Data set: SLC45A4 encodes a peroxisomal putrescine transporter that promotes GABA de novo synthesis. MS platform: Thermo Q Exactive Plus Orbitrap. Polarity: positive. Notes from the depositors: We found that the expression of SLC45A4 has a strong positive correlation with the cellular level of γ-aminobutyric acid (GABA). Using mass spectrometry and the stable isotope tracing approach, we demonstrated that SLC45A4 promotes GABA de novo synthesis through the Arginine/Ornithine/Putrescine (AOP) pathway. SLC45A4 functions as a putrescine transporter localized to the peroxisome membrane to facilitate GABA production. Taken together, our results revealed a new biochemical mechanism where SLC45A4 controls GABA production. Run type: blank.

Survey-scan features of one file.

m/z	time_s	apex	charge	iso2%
273.991	390	2.6e4	-	-
422.289	390	2.4e4	-	-
242.046	391	3.5e4	-	-
441.981	391	3.2e4	-	-
152.128	391	2.6e4	-	-
210.133	391	2.6e4	-	-
182.009	391	2.6e4	-	-
164.115	391	2.3e4	-	-
185.049	391	2.1e4	-	-
147.991	391	2.1e4	-	-
361.970	391	2.9e4	-	-
267.195	391	2.4e4	-	-
286.201	391	2.2e4	-	-
240.144	391	2.8e4	-	-
142.086	392	2.8e4	-	-
125.107	392	3.2e4	-	-
120.102	393	3.1e4	-	-
229.198	393	2.3e4	-	-
117.066	393	3.0e4	-	-
356.990	393	2.9e4	-	-
300.973	393	3.6e4	-	-
576.900	393	3.1e4	-	-
172.169	393	2.4e4	-	-
322.258	393	2.1e4	-	-
115.131	394	3.9e4	-	-
180.159	394	2.7e4	-	-
209.153	394	2.7e4	-	-
243.083	394	2.5e4	-	-
285.188	394	2.5e4	-	-
300.965	394	2.3e4	-	-
140.107	394	3.5e4	-	-
316.226	394	2.7e4	-	-
323.189	394	2.4e4	-	-
138.055	394	2.3e4	-	-
75.100	394	3.2e4	-	-
176.023	395	4.1e4	-	-
101.108	395	2.6e4	-	-
141.983	395	2.4e4	-	-
165.091	395	2.4e4	-	-
249.169	395	2.4e4	-	-
119.126	395	2.4e4	-	-
152.070	395	2.3e4	-	-
438.967	395	2.5e4	-	-
210.148	395	2.1e4	-	-
309.282	396	2.3e4	-	-
84.064	396	2.9e4	-	-
155.118	396	2.6e4	-	-
148.097	396	2.1e4	-	-
115.075	396	2.4e4	-	-
243.045	397	2.9e4	-	-
246.170	397	2.4e4	-	-
130.123	397	2.5e4	-	-
296.206	397	2.5e4	-	-
133.133	398	2.7e4	-	-
128.082	398	2.2e4	-	-
596.903	398	4.3e4	-	-
254.159	398	2.8e4	-	-
256.983	398	3.2e4	-	-
338.341	398	2.6e4	-	-
165.001	398	2.6e4	-	-
273.990	398	2.5e4	-	-
204.053	398	2.3e4	-	-
182.991	399	2.6e4	-	-
179.128	399	2.5e4	-	-
432.387	399	2.4e4	-	-
98.060	399	2.4e4	-	-
75.100	399	2.2e4	-	-
325.036	399	3.1e4	-	-
127.123	399	4.5e4	-	-
341.941	399	2.9e4	-	-
237.196	399	2.7e4	-	-
135.080	399	2.5e4	-	-
174.112	399	2.1e4	-	-
219.037	400	4.6e4	-	-
80.050	400	3.3e4	-	-
196.004	400	2.4e4	-	-
223.052	400	2.0e4	-	-
225.997	400	4.1e4	-	-
249.169	400	2.3e4	-	-
119.126	400	2.2e4	-	-
210.148	400	2.1e4	-	-
243.083	400	2.1e4	-	-
202.143	401	2.0e4	-	-
94.071	401	2.0e4	-	-
240.143	401	3.0e4	-	-
254.159	401	2.2e4	-	-
205.993	402	2.3e4	-	-
266.196	402	2.9e4	-	-
246.170	402	2.6e4	-	-
84.064	402	3.3e4	-	-
152.070	403	2.3e4	-	-
229.235	403	2.3e4	-	-
76.076	403	3.3e4	-	-
295.157	403	3.2e4	-	-
306.263	403	2.6e4	-	-
158.117	403	2.5e4	-	-
238.180	403	2.3e4	-	-
323.189	403	2.3e4	-	-
237.195	403	2.3e4	-	-
148.097	403	2.3e4	-	-
408.285	403	2.2e4	-	-
142.086	403	2.7e4	-	-
201.020	403	2.6e4	-	-
183.101	403	2.4e4	-	-
233.078	404	2.6e4	-	-
229.068	404	2.0e4	-	-
263.984	404	2.8e4	-	-
166.048	404	2.4e4	-	-
332.990	404	2.3e4	-	-
249.169	404	2.7e4	-	-
105.043	404	2.6e4	-	-
396.932	404	2.5e4	-	-
537.982	404	2.4e4	-	-
196.004	404	2.3e4	-	-
182.991	404	2.1e4	-	-
452.321	405	2.4e4	-	-
228.159	405	2.3e4	-	-
138.055	405	2.1e4	-	-
422.289	405	2.1e4	-	-
128.954	405	2.6e4	-	-
267.171	405	2.4e4	-	-
237.169	405	2.0e4	-	-
378.959	406	3.5e4	-	-
296.206	406	2.5e4	-	-
185.117	406	2.4e4	-	-
161.096	406	2.2e4	-	-
228.971	406	2.7e4	-	-
438.967	406	2.5e4	-	-
182.138	406	2.3e4	-	-
187.107	406	2.4e4	-	-
252.143	407	2.8e4	-	-
285.188	408	2.6e4	-	-
142.122	408	2.4e4	-	-
133.133	408	2.2e4	-	-
344.983	408	3.5e4	-	-
502.973	408	2.7e4	-	-
174.112	408	2.1e4	-	-
164.115	409	2.5e4	-	-
132.121	409	2.5e4	-	-
420.278	409	2.2e4	-	-
112.095	409	2.1e4	-	-
243.053	409	3.6e4	-	-
249.169	409	2.7e4	-	-
228.971	409	2.4e4	-	-
128.954	409	2.2e4	-	-
202.144	409	2.1e4	-	-
449.336	410	2.7e4	-	-
179.128	410	2.5e4	-	-
266.196	410	2.3e4	-	-
229.235	410	2.1e4	-	-
578.959	410	3.5e4	-	-
380.997	410	3.1e4	-	-
91.052	410	2.2e4	-	-
180.159	410	2.7e4	-	-
273.990	410	2.6e4	-	-
361.970	411	2.7e4	-	-
156.149	411	2.6e4	-	-
218.154	411	2.2e4	-	-
398.988	411	3.6e4	-	-
207.078	411	3.5e4	-	-
196.118	412	3.3e4	-	-
132.077	412	3.1e4	-	-
278.955	412	2.6e4	-	-
357.988	412	2.5e4	-	-
323.189	412	2.4e4	-	-
91.053	412	2.3e4	-	-
438.967	412	3.0e4	-	-
84.064	412	2.8e4	-	-
537.982	412	2.5e4	-	-
342.960	412	2.6e4	-	-
172.112	412	2.6e4	-	-
325.036	413	3.0e4	-	-
367.237	413	2.5e4	-	-
356.989	413	2.2e4	-	-
237.028	413	3.7e4	-	-
181.105	413	2.5e4	-	-
143.118	413	2.3e4	-	-
452.321	413	2.1e4	-	-
117.087	414	3.0e4	-	-
497.959	414	3.9e4	-	-
125.107	414	2.9e4	-	-
112.076	414	2.4e4	-	-
279.093	414	2.3e4	-	-
155.106	414	2.1e4	-	-
144.102	414	3.3e4	-	-
115.075	414	2.5e4	-	-
343.010	415	3.2e4	-	-
215.157	415	2.9e4	-	-
209.153	415	2.8e4	-	-
165.091	415	2.5e4	-	-
165.001	415	2.7e4	-	-
135.080	415	2.8e4	-	-
267.171	415	2.3e4	-	-
141.983	415	2.3e4	-	-
182.991	416	2.1e4	-	-
142.006	416	4.7e4	-	-
266.196	416	2.3e4	-	-
422.289	417	2.5e4	-	-
325.036	417	2.7e4	-	-
98.060	417	2.6e4	-	-
148.097	417	2.4e4	-	-
174.112	417	2.7e4	-	-
160.181	417	2.1e4	-	-
229.235	418	2.5e4	-	-
158.117	418	2.8e4	-	-
147.121	418	2.3e4	-	-
196.004	419	2.5e4	-	-
85.041	419	2.1e4	-	-
173.128	419	3.5e4	-	-
240.144	419	3.0e4	-	-
357.987	419	2.5e4	-	-
251.046	419	2.4e4	-	-
102.034	420	4.4e4	-	-
91.441	420	3.9e4	-	-
309.282	420	2.6e4	-	-
266.174	420	2.3e4	-	-
266.196	420	2.2e4	-	-
172.943	420	3.1e4	-	-
201.020	420	2.4e4	-	-
233.078	420	2.4e4	-	-
228.971	420	2.3e4	-	-
210.148	420	2.1e4	-	-
210.133	420	3.1e4	-	-
296.206	420	2.6e4	-	-
278.955	420	2.5e4	-	-
367.237	420	2.4e4	-	-
207.078	420	2.3e4	-	-
241.016	420	2.3e4	-	-
356.989	420	2.1e4	-	-
295.157	420	2.1e4	-	-
344.013	421	3.3e4	-	-
165.001	421	2.5e4	-	-
143.035	421	2.2e4	-	-
202.143	421	2.3e4	-	-
342.960	422	2.8e4	-	-
476.953	422	2.6e4	-	-
358.200	422	2.5e4	-	-
198.148	422	2.4e4	-	-
318.964	422	2.1e4	-	-
101.108	422	2.9e4	-	-
537.877	422	2.8e4	-	-
310.201	422	2.7e4	-	-
180.102	422	2.4e4	-	-
235.012	422	2.3e4	-	-
88.051	422	2.2e4	-	-
273.990	422	2.1e4	-	-
574.921	422	4.5e4	-	-
422.289	422	3.2e4	-	-
186.024	423	4.6e4	-	-
138.055	423	2.7e4	-	-
112.076	423	2.7e4	-	-
416.932	423	4.1e4	-	-
103.087	423	3.2e4	-	-
396.932	423	3.0e4	-	-
441.981	423	2.9e4	-	-
238.179	423	2.4e4	-	-
172.169	423	2.4e4	-	-
356.965	423	2.4e4	-	-
218.138	423	2.4e4	-	-
342.034	424	2.8e4	-	-
578.959	424	2.8e4	-	-
270.279	424	2.0e4	-	-
286.201	425	2.7e4	-	-
266.196	425	2.5e4	-	-
196.004	425	2.5e4	-	-
180.951	425	2.4e4	-	-
342.000	425	3.7e4	-	-
125.107	425	2.8e4	-	-
132.121	425	2.5e4	-	-
267.171	425	2.8e4	-	-
210.149	425	2.3e4	-	-
438.967	426	3.2e4	-	-
116.126	426	2.1e4	-	-
342.960	426	2.5e4	-	-
156.149	427	2.6e4	-	-
233.078	427	2.1e4	-	-
130.123	427	3.0e4	-	-
155.118	427	2.6e4	-	-
180.102	427	2.5e4	-	-
196.952	427	2.6e4	-	-
146.092	428	2.7e4	-	-
142.086	428	3.2e4	-	-
417.376	429	2.7e4	-	-
218.138	429	2.5e4	-	-
249.206	429	2.1e4	-	-
186.148	429	2.5e4	-	-
162.112	429	2.5e4	-	-
218.154	429	2.5e4	-	-
152.070	429	2.5e4	-	-
270.279	429	2.2e4	-	-
116.126	430	2.2e4	-	-
128.071	430	4.0e4	-	-
380.253	430	3.0e4	-	-
246.170	430	2.8e4	-	-
182.138	430	2.4e4	-	-
169.097	430	2.4e4	-	-
204.123	430	2.4e4	-	-
187.107	430	2.3e4	-	-
329.243	431	3.7e4	-	-
182.081	431	2.4e4	-	-
179.118	431	2.1e4	-	-
233.078	431	2.0e4	-	-
285.188	431	3.4e4	-	-
114.055	431	2.4e4	-	-
256.263	431	2.0e4	-	-
148.097	431	3.1e4	-	-
374.062	431	3.0e4	-	-
264.180	431	2.0e4	-	-
267.195	432	2.5e4	-	-
169.126	432	2.2e4	-	-
227.175	432	2.6e4	-	-
167.118	433	2.0e4	-	-
372.065	433	3.2e4	-	-
138.055	433	2.7e4	-	-
243.083	433	2.6e4	-	-
132.121	433	2.6e4	-	-
165.091	434	3.1e4	-	-
101.108	434	2.7e4	-	-
147.076	434	2.2e4	-	-
83.050	434	2.1e4	-	-
229.068	434	2.5e4	-	-
350.217	434	2.7e4	-	-
229.235	434	2.7e4	-	-
244.263	434	2.1e4	-	-
149.013	435	2.3e4	-	-
141.066	436	4.5e4	-	-
209.153	436	3.3e4	-	-
198.112	436	2.7e4	-	-
238.180	436	2.7e4	-	-
202.144	436	2.6e4	-	-
200.164	436	2.3e4	-	-
98.060	436	3.3e4	-	-
355.259	436	3.0e4	-	-
130.123	436	2.9e4	-	-
153.091	436	2.3e4	-	-
318.190	436	2.1e4	-	-
85.042	436	2.1e4	-	-
464.373	437	3.2e4	-	-
289.248	437	2.9e4	-	-
270.279	437	2.3e4	-	-
91.055	437	2.2e4	-	-
280.175	437	4.7e4	-	-
248.185	437	3.1e4	-	-
237.169	437	2.5e4	-	-
112.076	438	2.6e4	-	-
162.091	438	2.1e4	-	-
560.191	438	2.8e4	-	-
127.073	438	2.1e4	-	-
247.154	438	2.1e4	-	-
229.198	439	3.5e4	-	-
142.123	439	2.9e4	-	-
266.174	439	2.6e4	-	-
185.080	439	2.3e4	-	-
232.154	439	2.1e4	-	-
172.169	439	2.6e4	-	-
286.942	439	2.2e4	-	-
274.273	439	2.1e4	-	-
215.125	439	2.0e4	-	-
323.189	440	2.8e4	-	-
184.133	440	3.6e4	-	-
188.091	440	3.4e4	-	-
185.117	440	2.8e4	-	-
181.133	440	3.5e4	-	-
95.061	440	2.3e4	-	-
408.285	441	3.0e4	-	-
256.263	441	2.1e4	-	-
158.117	441	3.0e4	-	-
306.263	442	2.9e4	-	-
141.091	442	2.3e4	-	-
82.053	442	2.1e4	-	-
437.345	442	3.8e4	-	-
132.077	442	2.3e4	-	-
109.101	442	2.3e4	-	-
202.994	442	2.2e4	-	-
154.122	442	2.2e4	-	-
85.042	442	2.1e4	-	-
202.107	442	2.1e4	-	-
286.201	443	2.7e4	-	-
230.175	443	2.4e4	-	-
160.097	443	2.3e4	-	-
95.086	443	2.3e4	-	-
310.201	443	3.3e4	-	-
162.091	444	2.2e4	-	-
279.093	444	2.2e4	-	-
186.185	444	2.1e4	-	-
155.118	444	2.6e4	-	-
184.096	444	2.4e4	-	-
227.183	444	2.2e4	-	-
183.101	445	2.8e4	-	-
227.164	445	2.0e4	-	-
264.180	445	2.5e4	-	-
262.164	445	4.5e4	-	-
88.051	445	2.3e4	-	-
337.104	446	2.8e4	-	-
358.200	446	2.7e4	-	-
214.180	446	2.4e4	-	-
101.079	446	2.6e4	-	-
296.206	447	2.7e4	-	-
91.055	447	2.3e4	-	-
295.158	448	2.8e4	-	-
